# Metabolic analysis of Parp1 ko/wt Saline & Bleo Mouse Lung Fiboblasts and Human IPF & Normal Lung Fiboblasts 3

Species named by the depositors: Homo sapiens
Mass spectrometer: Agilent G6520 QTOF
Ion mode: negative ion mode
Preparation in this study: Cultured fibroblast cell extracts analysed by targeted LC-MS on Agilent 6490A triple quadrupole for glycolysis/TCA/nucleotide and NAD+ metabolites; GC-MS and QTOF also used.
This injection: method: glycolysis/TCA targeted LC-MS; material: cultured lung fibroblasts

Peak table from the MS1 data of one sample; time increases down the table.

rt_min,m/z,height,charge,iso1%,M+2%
15.40,327.015,7.6e2,-,-,-
15.40,161.841,7.4e2,-,-,-
15.40,199.803,6.5e2,-,-,-
15.40,253.216,6.3e2,-,-,-
15.41,312.907,1.1e3,-,-,-
15.41,270.939,8.8e2,-,-,-
15.41,635.353,7.9e2,-,-,-
15.41,488.283,5.4e2,-,-,-
15.41,661.373,4.9e2,-,-,-
15.43,330.919,9.3e2,-,-,-
15.45,250.977,8.4e2,-,-,-
15.45,208.072,6.2e2,-,-,-
15.46,162.838,8.6e2,-,-,-
15.46,143.108,7.5e2,-,-,-
15.50,177.030,5.1e2,-,-,-
15.51,1080.009,7.0e2,-,-,-
15.51,982.313,7.0e2,-,-,-
15.51,130.085,5.0e2,-,-,-
15.53,135.892,6.6e2,-,-,-
15.53,1007.983,5.7e2,-,-,-
15.53,299.005,5.4e2,-,-,-
15.53,311.170,5.0e2,-,-,-
15.56,208.069,7.1e2,-,-,-
15.56,314.907,7.0e2,-,-,-
15.60,263.052,7.5e2,-,-,-
15.60,176.043,7.4e2,-,-,-
15.60,310.900,7.0e2,-,-,-
15.60,515.279,5.3e2,-,-,-
15.60,503.265,4.9e2,-,-,-
15.61,162.840,7.9e2,-,-,-
15.61,235.180,6.5e2,-,-,-
15.61,725.536,4.8e2,-,-,-
15.63,299.001,6.9e2,-,-,-
15.64,223.020,8.9e2,-,-,-
15.68,341.031,5.2e2,-,-,-
15.69,177.036,5.0e2,-,-,-
15.69,276.930,5.0e2,-,-,-
15.74,211.930,6.7e2,-,-,-
15.74,212.929,5.7e2,-,-,-
15.74,250.037,5.0e2,-,-,-
15.76,982.387,6.2e2,-,-,-
15.78,227.197,8.6e2,-,-,-
15.78,366.880,7.3e2,-,-,-
15.78,978.973,6.1e2,-,-,-
15.78,661.367,6.1e2,-,-,-
15.79,135.894,7.8e2,-,-,-
15.79,1176.242,6.2e2,-,-,-
15.81,339.029,8.4e2,-,-,-
15.81,314.902,8.2e2,-,-,-
15.81,208.070,7.8e2,-,-,-
15.81,271.154,5.5e2,-,-,-
15.83,176.045,1.0e3,-,-,-
15.83,132.993,4.9e2,-,-,-
15.84,223.019,5.9e2,-,-,-
15.86,325.017,1.0e3,-,-,-
15.86,121.028,5.6e2,-,-,-
15.88,269.244,6.0e2,-,-,-
15.89,305.022,7.5e2,-,-,-
15.89,503.271,7.0e2,-,-,-
15.91,270.939,1.0e3,-,-,-
15.93,195.030,8.0e2,-,-,-
15.93,313.907,5.7e2,-,-,-
15.94,259.916,5.6e2,-,-,-
15.94,316.063,4.9e2,-,-,-
15.96,197.806,9.1e2,-,-,-
15.98,1063.022,6.5e2,-,-,-
15.98,1007.994,6.0e2,-,-,-
15.99,581.957,6.4e2,-,-,-
15.99,289.908,5.5e2,-,-,-
15.99,209.064,5.2e2,-,-,-
16.01,129.090,8.7e2,-,-,-
16.01,299.001,7.6e2,-,-,-
16.01,310.899,7.4e2,-,-,-
16.01,257.921,5.7e2,-,-,-
16.03,116.971,1.0e3,-,-,-
16.03,287.910,9.4e2,-,-,-
16.03,274.048,7.6e2,-,-,-
16.03,135.891,6.0e2,-,-,-
16.04,209.932,9.7e2,-,-,-
16.06,709.936,5.6e2,-,-,-
16.06,417.070,4.8e2,-,-,-
16.08,212.927,6.5e2,-,-,-
16.08,271.155,6.2e2,-,-,-
16.08,314.907,5.1e2,-,-,-
16.08,661.371,4.9e2,-,-,-
16.11,157.084,5.0e2,-,-,-
16.13,501.265,5.7e2,-,-,-
16.13,433.293,5.1e2,-,-,-
16.14,197.809,7.8e2,-,-,-
16.14,187.095,6.5e2,-,-,-
16.14,1176.246,5.8e2,-,-,-
16.16,223.021,6.5e2,-,-,-
16.16,195.905,6.2e2,-,-,-
16.18,635.357,5.8e2,-,-,-
16.18,909.052,5.1e2,-,-,-
16.18,435.081,4.9e2,-,-,-
16.19,310.900,8.6e2,-,-,-
16.19,299.005,7.9e2,-,-,-
16.19,171.102,7.9e2,-,-,-
16.19,470.257,7.1e2,-,-,-
16.21,193.054,9.7e2,-,-,-
16.21,339.031,6.5e2,-,-,-
16.21,693.972,5.8e2,-,-,-
16.21,155.945,5.7e2,-,-,-
16.22,160.840,6.5e2,-,-,-
16.22,195.811,5.9e2,-,-,-
16.24,371.243,5.4e2,-,-,-
16.26,497.284,6.7e2,-,-,-
16.27,253.212,8.0e2,-,-,-
16.27,223.016,6.2e2,-,-,-
16.27,939.997,6.0e2,-,-,-
16.29,447.258,8.9e2,-,-,-
16.29,314.903,6.7e2,-,-,-
16.31,336.901,1.0e3,-,-,-
16.31,488.281,5.7e2,-,-,-
16.32,984.010,9.5e2,-,-,-
16.32,211.930,8.2e2,-,-,-
16.34,121.029,8.3e2,-,-,-
16.34,489.282,7.4e2,-,-,-
16.34,195.906,7.3e2,-,-,-
16.34,116.928,5.8e2,-,-,-
16.34,271.157,5.6e2,-,-,-
16.34,332.916,5.5e2,-,-,-
16.36,635.356,6.6e2,-,-,-
16.36,379.215,6.2e2,-,-,-
16.36,438.962,5.6e2,-,-,-
16.37,196.903,8.3e2,-,-,-
16.37,235.179,7.4e2,-,-,-
16.37,257.924,7.0e2,-,-,-
16.37,513.295,5.6e2,-,-,-
16.37,219.845,5.0e2,-,-,-
16.39,259.921,5.5e2,-,-,-
16.39,311.169,5.3e2,-,-,-
16.42,241.219,9.3e2,-,-,-
16.42,958.234,7.2e2,-,-,-
16.42,135.892,6.2e2,-,-,-
16.42,327.016,6.1e2,-,-,-
16.44,227.200,9.7e2,-,-,-
16.44,199.166,5.6e2,-,-,-
16.46,307.077,1.0e3,-,-,-
16.46,208.067,7.7e2,-,-,-
16.46,281.247,7.3e2,-,-,-
16.46,177.040,6.7e2,-,-,-
16.46,661.377,5.7e2,-,-,-
16.46,728.991,5.6e2,-,-,-
16.47,497.161,9.3e2,1,34,-
16.47,193.056,8.7e2,-,-,-
16.47,982.322,6.5e2,-,-,-
16.47,176.894,6.4e2,-,-,-
16.47,311.908,5.7e2,-,-,-
16.47,433.295,5.5e2,-,-,-
16.49,315.178,5.0e2,-,-,-
16.51,253.217,6.1e2,-,-,-
16.51,211.931,5.7e2,-,-,-
16.52,259.918,7.0e2,-,-,-
16.52,332.912,6.6e2,-,-,-
16.52,253.213,5.9e2,-,-,-
16.52,345.187,5.3e2,-,-,-
16.54,330.922,1.0e3,-,-,-
16.54,581.957,6.9e2,-,-,-
16.54,157.085,5.2e2,-,-,-
16.56,195.033,7.7e2,-,-,-
16.56,292.893,7.6e2,-,-,-
16.56,314.906,6.6e2,-,-,-
16.56,388.967,6.5e2,-,-,-
16.56,257.819,5.6e2,-,-,-
16.56,187.095,5.3e2,-,-,-
16.57,192.957,5.9e2,-,-,-
16.57,1007.990,4.8e2,-,-,-
16.59,292.890,1.0e3,-,-,-
16.59,196.906,5.8e2,-,-,-
16.59,214.911,4.9e2,-,-,-
16.62,331.919,4.9e2,-,-,-
16.64,470.251,7.5e2,-,-,-
16.66,311.167,5.1e2,-,-,-
16.67,329.028,8.2e2,-,-,-
16.67,192.955,5.8e2,-,-,-
16.67,982.672,4.9e2,-,-,-
16.69,882.019,6.3e2,-,-,-
16.69,305.023,5.9e2,-,-,-
16.71,274.050,7.7e2,-,-,-
16.71,155.944,6.2e2,-,-,-
16.71,195.035,6.0e2,-,-,-
16.72,332.917,7.1e2,-,-,-
16.72,489.277,6.5e2,-,-,-
16.74,235.178,7.9e2,-,-,-
16.74,292.892,7.2e2,-,-,-
16.74,158.081,5.4e2,-,-,-
16.76,287.912,6.4e2,-,-,-
16.76,366.888,6.2e2,-,-,-
16.76,693.970,5.2e2,-,-,-
16.77,310.904,6.9e2,-,-,-
16.77,501.258,4.8e2,-,-,-
16.79,121.031,9.8e2,-,-,-
16.79,364.887,7.1e2,-,-,-
16.79,345.093,5.8e2,-,-,-
16.79,211.932,5.7e2,-,-,-
16.81,270.941,7.4e2,-,-,-
16.81,116.928,7.2e2,-,-,-
16.82,235.045,9.8e2,-,-,-
16.82,292.889,8.8e2,-,-,-
16.82,176.895,6.3e2,-,-,-
16.82,130.086,5.6e2,-,-,-
16.82,188.055,4.9e2,-,-,-
16.84,339.030,7.2e2,-,-,-
16.84,155.947,5.3e2,-,-,-
16.84,661.366,5.2e2,-,-,-
16.85,272.882,8.4e2,-,-,-
16.85,299.004,6.8e2,-,-,-
16.85,156.944,5.7e2,-,-,-
16.87,115.077,8.3e2,-,-,-
16.87,177.037,7.1e2,-,-,-
16.87,160.841,4.9e2,-,-,-
16.89,233.922,9.2e2,-,-,-
16.89,263.055,8.3e2,-,-,-
16.89,121.029,8.3e2,-,-,-
16.89,288.966,7.9e2,-,-,-
16.89,250.979,6.4e2,-,-,-
16.89,1007.995,5.9e2,-,-,-
16.89,488.282,5.2e2,-,-,-
16.92,171.101,1.0e3,-,-,-
16.92,238.979,5.5e2,-,-,-
16.94,143.106,8.5e2,-,-,-
16.94,192.067,6.7e2,-,-,-
16.94,145.049,5.0e2,-,-,-
16.95,71.013,1.1e3,-,-,-
16.95,314.964,7.3e2,-,-,-
16.95,259.920,4.8e2,-,-,-
16.97,171.137,9.9e2,-,-,-
16.97,1034.984,5.4e2,-,-,-
16.99,312.904,1.0e3,-,-,-
16.99,542.067,9.0e2,-,-,-
16.99,1176.243,8.4e2,-,-,-
16.99,142.020,6.0e2,-,-,-
16.99,1063.023,5.8e2,-,-,-
16.99,978.975,4.9e2,-,-,-
17.00,174.986,6.1e2,-,-,-
17.02,489.279,7.7e2,-,-,-
17.04,211.929,4.9e2,-,-,-
17.05,312.908,8.7e2,-,-,-
17.05,129.091,7.0e2,-,-,-
17.05,882.023,5.0e2,-,-,-
17.07,199.168,5.8e2,-,-,-
17.09,982.296,9.1e2,-,-,-
17.09,281.247,7.1e2,-,-,-
17.09,299.007,6.6e2,-,-,-
17.09,74.025,5.7e2,-,-,-
17.09,273.884,5.3e2,-,-,-
17.10,272.879,1.0e3,-,-,-
17.10,267.045,9.5e2,-,-,-
17.10,322.996,8.7e2,-,-,-
17.10,498.972,7.9e2,-,-,-
17.10,257.816,7.8e2,-,-,-
17.10,191.018,7.6e2,-,-,-
17.10,196.903,6.7e2,-,-,-
17.12,312.905,1.0e3,1,30,-
17.12,257.923,7.0e2,-,-,-
17.12,1034.982,6.3e2,-,-,-
17.12,158.081,5.9e2,-,-,-
17.14,207.013,8.8e2,-,-,-
17.14,435.081,5.5e2,-,-,-
17.15,525.071,9.3e2,-,-,-
17.15,235.181,8.1e2,-,-,-
17.17,356.988,8.7e2,-,-,-
17.17,336.995,6.2e2,-,-,-
17.17,489.286,5.8e2,-,-,-
17.19,176.896,7.5e2,-,-,-
17.19,325.007,4.9e2,-,-,-
17.20,260.025,7.8e2,-,-,-
17.20,311.167,7.3e2,-,-,-
17.20,433.293,6.5e2,-,-,-
17.20,305.028,5.8e2,-,-,-
17.20,306.070,5.6e2,-,-,-
17.22,348.906,9.5e2,-,-,-
17.24,284.265,1.0e3,-,-,-
17.24,192.957,8.7e2,-,-,-
17.24,191.022,5.3e2,-,-,-
17.25,234.925,5.2e2,-,-,-
17.25,156.940,5.0e2,-,-,-
17.27,176.042,8.9e2,-,-,-
17.27,253.215,6.1e2,-,-,-
17.30,686.098,7.0e2,-,-,-
17.32,270.938,1.0e3,-,-,-
17.32,982.401,6.5e2,-,-,-
17.34,581.955,6.5e2,-,-,-
17.34,359.122,5.5e2,-,-,-
17.34,314.901,5.4e2,-,-,-
17.35,856.980,8.6e2,-,-,-
17.35,882.027,6.1e2,-,-,-
17.35,192.959,5.6e2,-,-,-
17.37,292.892,6.8e2,-,-,-
17.37,271.087,6.7e2,-,-,-
17.37,176.895,5.3e2,-,-,-
17.37,219.845,5.0e2,-,-,-
17.39,299.001,6.7e2,-,-,-
17.39,199.169,5.9e2,-,-,-
17.40,195.905,7.9e2,-,-,-
17.40,235.181,6.0e2,-,-,-
17.42,501.263,5.1e2,-,-,-
17.43,1005.962,9.7e2,-,-,-
17.45,306.074,9.1e2,-,-,-
17.45,310.900,5.6e2,-,-,-
17.47,227.201,9.7e2,-,-,-
17.47,281.247,7.7e2,-,-,-
17.47,489.274,7.3e2,-,-,-
17.47,332.917,7.2e2,-,-,-
17.47,142.020,5.9e2,-,-,-
17.48,284.269,9.2e2,-,-,-
17.48,417.071,5.3e2,-,-,-
17.48,191.018,5.3e2,-,-,-
17.50,346.055,1.0e3,-,-,-
17.52,209.059,5.4e2,-,-,-
17.52,331.919,5.3e2,-,-,-
17.53,165.020,1.1e3,-,-,-
17.53,339.034,5.9e2,-,-,-
17.53,433.296,5.2e2,-,-,-
17.55,257.822,8.6e2,-,-,-
17.55,305.021,8.2e2,-,-,-
17.55,263.051,7.3e2,-,-,-
17.55,1177.243,6.1e2,-,-,-
17.55,1034.994,5.4e2,-,-,-
17.57,257.923,8.4e2,-,-,-
17.58,155.946,7.4e2,-,-,-
17.60,292.888,9.5e2,-,-,-
17.60,248.045,8.1e2,-,-,-
17.60,135.892,5.5e2,-,-,-
17.62,112.936,1.0e3,-,-,-
17.62,1080.008,7.1e2,-,-,-
17.62,488.283,5.5e2,-,-,-
17.63,180.856,7.3e2,-,-,-
17.63,235.177,6.3e2,-,-,-
17.63,338.893,4.9e2,-,-,-
17.63,254.834,4.9e2,-,-,-
17.65,257.826,1.0e3,-,-,-
17.65,260.834,7.9e2,-,-,-
17.65,178.854,7.4e2,-,-,-
17.65,254.839,7.3e2,-,-,-
17.65,503.274,7.0e2,-,-,-
17.65,223.017,6.3e2,-,-,-
17.65,176.855,6.2e2,-,-,-
17.65,162.837,5.8e2,-,-,-
17.65,199.170,4.9e2,-,-,-
17.67,470.254,7.6e2,-,-,-
17.67,270.937,6.1e2,-,-,-
17.67,882.027,5.0e2,-,-,-
17.67,221.841,4.9e2,-,-,-
17.67,253.214,4.9e2,-,-,-
17.68,635.356,7.4e2,-,-,-
17.68,513.294,6.0e2,-,-,-
17.70,501.258,5.1e2,-,-,-
17.72,329.917,5.2e2,-,-,-
17.73,171.137,1.0e3,-,-,-
17.73,143.106,9.4e2,-,-,-
17.73,489.275,6.4e2,-,-,-
17.75,155.946,5.7e2,-,-,-
17.75,116.927,5.5e2,-,-,-
17.75,515.279,5.3e2,-,-,-
17.77,115.075,1.0e3,-,-,-
17.77,271.159,6.1e2,-,-,-
17.78,287.911,8.7e2,-,-,-
17.78,489.282,6.6e2,-,-,-
17.78,444.236,4.9e2,-,-,-
17.80,219.843,6.3e2,-,-,-
17.80,253.217,5.6e2,-,-,-
17.82,755.983,1.0e3,-,-,-
17.82,195.030,8.4e2,-,-,-
17.83,193.053,1.0e3,-,-,-
17.83,470.255,6.3e2,-,-,-
17.87,274.054,7.1e2,-,-,-
17.88,265.044,8.2e2,-,-,-
17.88,196.902,6.9e2,-,-,-
17.88,958.340,5.9e2,-,-,-
17.88,417.074,5.5e2,-,-,-
17.90,284.266,9.9e2,-,-,-
17.90,248.049,7.1e2,-,-,-
17.90,515.285,6.4e2,-,-,-
17.90,339.025,4.9e2,-,-,-
17.92,257.818,7.8e2,-,-,-
17.92,255.823,7.7e2,-,-,-
17.92,270.942,6.3e2,-,-,-
17.93,364.888,8.8e2,-,-,-
17.93,214.913,5.8e2,-,-,-
17.93,503.273,5.8e2,-,-,-
17.93,276.932,5.3e2,-,-,-
17.95,292.891,9.9e2,-,-,-
17.95,325.017,9.0e2,-,-,-
17.95,274.047,5.3e2,-,-,-
17.95,187.098,4.8e2,-,-,-
17.97,968.012,8.0e2,-,-,-
17.98,259.019,7.7e2,-,-,-
17.98,191.018,5.5e2,-,-,-
18.00,265.040,9.9e2,-,-,-
18.01,259.921,7.1e2,-,-,-
18.01,263.052,5.9e2,-,-,-
18.01,637.350,5.4e2,-,-,-
18.03,489.280,8.1e2,-,-,-
18.03,314.902,7.5e2,-,-,-
18.03,162.838,6.4e2,-,-,-
18.03,192.957,5.9e2,-,-,-
18.05,116.971,9.8e2,-,-,-
